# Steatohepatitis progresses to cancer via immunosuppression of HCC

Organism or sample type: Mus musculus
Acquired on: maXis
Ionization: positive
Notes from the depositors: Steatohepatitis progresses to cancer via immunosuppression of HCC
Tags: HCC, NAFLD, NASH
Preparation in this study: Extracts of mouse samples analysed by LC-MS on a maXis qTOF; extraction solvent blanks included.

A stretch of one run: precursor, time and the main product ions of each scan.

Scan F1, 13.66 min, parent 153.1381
125.084:71, 153.137:1000

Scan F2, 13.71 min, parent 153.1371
124.098:82, 153.140:1000

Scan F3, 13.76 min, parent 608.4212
81.028:47, 129.071:46, 149.130:36, 177.150:32, 188.032:43, 242.929:33, 249.100:36, 264.243:47, 299.308:33, 325.211:59, 327.232:68, 329.241:63, 393.890:70, 440.378:33, 480.281:33, 525.277:34, 538.438:46, 542.915:36, 565.413:33, 565.559:44, 580.510:43, 601.841:36, 605.300:33, 605.454:156, 605.501:92, 606.456:77, 606.524:33, 608.424:1000

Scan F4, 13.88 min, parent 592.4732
132.059:19, 162.995:19, 172.068:28, 174.093:19, 186.090:27, 188.107:46, 189.118:33, 198.985:22, 200.919:20, 202.122:163, 203.128:30, 217.141:26, 226.953:29, 270.118:20, 310.139:28, 532.411:24, 548.417:69, 549.072:19, 549.428:20, 576.447:320, 577.445:179, 578.445:43, 579.457:19, 589.504:30, 589.559:58, 590.469:196, 590.541:19, 592.475:1000

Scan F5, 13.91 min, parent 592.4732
184.884:23, 188.104:32, 202.121:53, 203.127:27, 216.137:18, 217.149:65, 229.073:16, 231.149:15, 241.080:16, 292.134:21, 311.158:19, 322.151:20, 334.243:23, 426.915:15, 434.271:18, 548.412:47, 549.407:22, 555.726:19, 563.461:15, 565.441:18, 576.393:34, 576.444:454, 577.447:152, 578.448:35, 589.410:39, 589.459:20, 590.471:173, 592.475:1000

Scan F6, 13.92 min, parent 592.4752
187.103:18, 188.110:42, 188.970:12, 202.123:103, 203.127:32, 216.139:21, 217.144:50, 238.092:15, 257.102:17, 280.129:14, 511.293:13, 532.420:23, 548.407:51, 549.419:23, 562.432:18, 564.447:19, 576.444:277, 577.446:137, 578.445:33, 589.419:16, 589.462:19, 589.510:13, 589.556:61, 589.883:13, 590.373:18, 590.477:112, 590.574:16, 592.475:1000

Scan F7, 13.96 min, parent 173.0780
117.059:68, 148.926:98, 173.078:1000

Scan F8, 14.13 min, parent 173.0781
75.027:78, 130.061:116, 134.078:44, 158.094:122, 173.077:1000

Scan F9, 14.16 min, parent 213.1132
130.083:47, 130.979:124, 213.110:1000

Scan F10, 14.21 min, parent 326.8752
90.977:1000, 107.966:65, 116.966:72, 134.997:91, 158.965:255, 161.970:82, 192.900:72, 208.910:85, 210.867:62, 213.110:69, 215.890:88, 217.883:88, 220.878:225, 222.886:65, 223.985:69, 233.897:157, 234.901:75, 238.881:147, 243.880:62, 256.962:59, 257.013:59, 261.901:193, 267.054:95, 278.849:111, 279.895:88, 285.911:65, 286.991:69, 303.925:108

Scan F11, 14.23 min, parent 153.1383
136.112:70, 153.137:1000

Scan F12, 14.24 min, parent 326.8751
80.950:55, 90.978:801, 108.985:55, 147.899:44, 158.965:1000, 189.048:78, 190.906:75, 200.082:83, 208.884:55, 230.871:58, 238.876:47, 238.933:53, 243.887:58, 258.013:66, 261.893:116, 262.909:55, 267.057:119, 279.893:91, 281.874:152, 281.924:61, 282.885:58, 284.907:91, 285.912:86, 302.824:47, 302.921:61, 303.990:66, 324.970:44, 326.871:61

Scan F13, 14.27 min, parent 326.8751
90.979:1000, 101.066:128, 118.967:102, 134.968:133, 135.005:159, 155.072:128, 158.964:487, 190.877:62, 210.882:150, 211.969:115, 230.869:106, 233.902:66, 235.895:119, 238.875:150, 243.876:53, 245.869:119, 247.877:93, 251.902:80, 258.959:142, 261.890:181, 263.891:102, 279.909:190, 281.858:80, 285.910:106, 286.313:115, 286.903:75, 325.154:111, 325.212:102

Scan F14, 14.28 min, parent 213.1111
88.038:63, 101.068:79, 128.071:66, 130.084:66, 145.043:73, 153.162:97, 172.089:57, 211.124:73, 213.113:1000

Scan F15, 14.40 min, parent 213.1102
130.087:165, 153.162:74, 167.079:87, 170.190:136, 172.103:107, 173.091:169, 174.101:103, 213.113:1000

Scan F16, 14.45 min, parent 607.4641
83.087:25, 90.976:27, 123.116:27, 140.069:50, 140.977:38, 164.921:42, 184.895:28, 245.239:30, 282.273:26, 283.284:30, 286.971:24, 298.160:25, 321.126:25, 325.211:280, 326.215:44, 327.229:207, 328.224:89, 355.414:30, 406.989:33, 471.030:35, 537.530:54, 537.944:27, 544.152:25, 568.478:29, 589.552:35, 604.410:72, 604.533:29, 607.466:1000

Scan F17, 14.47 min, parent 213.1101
105.044:74, 130.087:87, 197.105:87, 213.113:1000

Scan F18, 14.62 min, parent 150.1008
80.953:97, 98.961:60, 111.065:77, 123.090:67, 133.072:111, 133.975:87, 150.100:1000

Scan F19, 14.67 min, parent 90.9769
88.005:1000, 89.004:352

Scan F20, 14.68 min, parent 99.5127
74.935:32, 76.933:32, 79.003:42, 84.002:47, 88.004:314, 96.944:46, 97.009:1000, 98.006:152

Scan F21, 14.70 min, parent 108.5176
79.940:126, 87.007:322, 88.006:461, 97.010:669, 98.013:1000, 100.012:222, 106.013:657

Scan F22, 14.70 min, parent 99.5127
78.003:27, 78.999:33, 79.998:22, 87.009:27, 88.005:530, 89.004:59, 89.063:27, 94.944:17, 97.010:1000, 97.111:28, 98.009:208

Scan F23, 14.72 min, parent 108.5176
86.008:514, 87.005:1000, 88.005:93, 95.016:139, 95.034:151, 96.010:691, 97.948:116, 97.987:54, 98.013:984, 99.012:116, 99.949:50, 105.015:124

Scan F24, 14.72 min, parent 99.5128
74.940:83, 79.021:35, 83.998:26, 84.945:27, 87.005:244, 88.006:422, 89.000:57, 89.950:28, 91.009:28, 96.011:147, 97.010:1000, 98.008:249

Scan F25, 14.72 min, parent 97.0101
76.995:188, 77.999:158, 82.996:151, 85.007:230, 87.004:1000, 88.003:200, 93.956:133, 94.015:158, 97.013:103

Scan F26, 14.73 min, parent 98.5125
77.002:28, 77.999:92, 84.004:26, 87.005:1000, 88.006:106, 96.010:917, 97.010:462

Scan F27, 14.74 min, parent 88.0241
77.999:1000, 83.002:241, 86.008:1000

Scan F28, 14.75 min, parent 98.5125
78.001:55, 79.001:16, 82.084:15, 86.006:53, 87.005:1000, 87.069:19, 88.004:62, 90.008:19, 90.029:15, 90.950:26, 92.946:14, 95.011:75, 95.980:20, 96.010:886, 96.115:34, 97.009:105

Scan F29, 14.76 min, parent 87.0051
84.020:1000

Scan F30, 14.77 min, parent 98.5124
77.999:29, 83.001:14, 86.008:118, 87.005:1000, 88.003:15, 90.948:71, 95.012:95, 95.927:10, 95.972:20, 96.010:993, 96.999:10

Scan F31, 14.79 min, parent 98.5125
78.000:140, 86.008:103, 87.005:990, 87.106:11, 88.005:55, 90.012:15, 90.949:70, 91.004:10, 95.013:91, 96.010:1000, 96.122:11, 97.010:83

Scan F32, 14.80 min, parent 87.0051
82.979:364, 87.005:1000

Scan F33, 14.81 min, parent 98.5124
77.009:12, 78.000:74, 86.008:70, 87.005:1000, 89.962:11, 90.007:22, 90.949:69, 95.012:54, 96.010:870, 96.050:16, 97.009:47

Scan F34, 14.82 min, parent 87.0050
77.003:362, 87.005:1000

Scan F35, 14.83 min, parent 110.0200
77.003:12, 78.000:101, 82.998:11, 86.008:83, 87.005:1000, 88.005:18, 90.008:13, 90.947:16, 95.013:59, 96.010:833, 97.010:35, 98.015:106, 99.014:334, 99.949:30, 100.015:13, 105.015:76, 106.013:15, 108.019:29, 110.019:38

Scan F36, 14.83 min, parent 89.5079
78.000:69, 82.997:17, 86.007:86, 87.005:1000, 88.006:11

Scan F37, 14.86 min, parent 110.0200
77.003:20, 78.000:82, 86.007:75, 87.005:1000, 88.005:28, 90.009:28, 90.948:19, 95.013:58, 96.010:658, 97.011:40, 98.015:101, 99.013:507, 99.949:27, 100.013:19, 104.018:10, 105.015:93, 106.015:20, 107.021:21, 108.020:47, 110.020:30

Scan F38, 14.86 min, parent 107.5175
84.018:191, 84.083:38, 86.007:1000, 87.004:64, 93.021:387, 95.012:491, 96.010:90, 97.954:153, 98.017:92, 100.078:64, 104.017:225

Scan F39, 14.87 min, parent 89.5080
78.000:96, 82.996:17, 86.007:110, 87.005:1000

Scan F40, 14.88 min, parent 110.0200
77.001:14, 78.001:137, 82.997:19, 86.008:75, 87.005:1000, 88.005:25, 90.008:11, 90.947:24, 95.012:69, 96.010:777, 97.010:33, 98.014:92, 99.013:538, 99.948:29, 105.015:114, 106.013:27, 107.017:26, 108.019:47, 110.021:29

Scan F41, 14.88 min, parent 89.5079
78.001:110, 82.997:11, 86.007:160, 87.005:1000

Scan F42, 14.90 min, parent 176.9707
84.959:393, 86.977:274, 90.953:357, 114.968:1000, 117.980:369, 124.967:393, 128.947:464, 131.002:274, 131.979:440, 133.989:286, 135.925:298, 137.027:298, 138.956:345, 141.959:357, 142.955:286, 149.009:512, 150.030:298, 153.968:464, 155.977:560, 158.960:655, 159.963:548, 162.007:345, 162.972:560, 163.996:381, 164.984:345, 169.950:524, 174.071:357, 176.967:750

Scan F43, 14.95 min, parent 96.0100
77.005:23, 78.000:122, 85.008:35, 86.007:235, 86.888:11, 87.005:1000, 88.010:15, 88.951:14, 90.948:97, 92.003:14, 96.010:456

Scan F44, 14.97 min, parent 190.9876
90.907:194, 90.949:326, 91.055:169, 100.970:174, 102.950:169, 107.961:124, 116.964:186, 118.953:124, 121.967:880, 123.964:174, 125.965:306, 130.964:136, 131.964:207, 135.973:145, 142.961:128, 144.957:124, 144.979:161, 146.022:153, 146.972:145, 148.988:471, 149.959:153, 150.937:132, 164.981:1000, 165.980:194, 173.989:207, 179.998:153, 182.943:161, 187.155:136

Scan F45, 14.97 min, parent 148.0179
80.945:104, 82.940:78, 88.912:125, 90.906:121, 90.948:125, 96.087:95, 98.942:87, 100.065:113, 105.009:130, 105.963:113, 108.958:143, 113.960:143, 118.962:186, 119.975:428, 120.935:100, 121.967:95, 122.969:225, 123.965:1000, 126.010:108, 126.968:260, 128.950:195, 130.972:121, 131.009:82, 132.002:74, 133.959:199, 135.977:108, 140.944:139, 144.983:286

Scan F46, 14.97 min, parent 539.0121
84.962:118, 205.888:114, 212.897:151, 250.916:151, 269.797:118, 282.916:151, 299.924:127, 302.971:135, 325.311:155, 330.985:127, 342.922:131, 353.177:127, 353.262:127, 412.657:131, 424.509:139, 430.687:118, 449.173:122, 475.104:184, 478.009:122, 479.291:114, 487.180:114, 493.174:143, 495.117:192, 498.497:1000, 498.997:269, 506.438:139, 507.510:261, 523.157:122

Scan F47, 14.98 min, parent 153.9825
74.938:333, 84.959:547, 102.950:307, 109.985:347, 111.977:520, 113.942:320, 113.966:640, 115.941:333, 121.105:440, 123.015:507, 125.961:333, 126.969:413, 128.968:360, 129.970:280, 130.000:480, 130.963:680, 131.975:1000, 132.959:854, 133.971:440, 136.071:333, 138.980:493, 140.947:387, 142.948:387, 142.965:467, 148.961:733, 148.977:493, 150.967:480, 151.186:373

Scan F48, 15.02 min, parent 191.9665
85.947:139, 90.951:144, 97.102:121, 105.061:144, 107.047:117, 109.986:126, 113.943:117, 116.963:121, 121.010:139, 121.966:260, 131.091:130, 134.969:152, 144.978:103, 148.089:224, 148.990:229, 151.973:112, 152.963:197, 155.967:144, 163.027:121, 164.984:1000, 165.987:152, 167.952:193, 167.977:161, 177.012:112, 180.885:121, 181.005:108, 185.026:112, 190.098:144
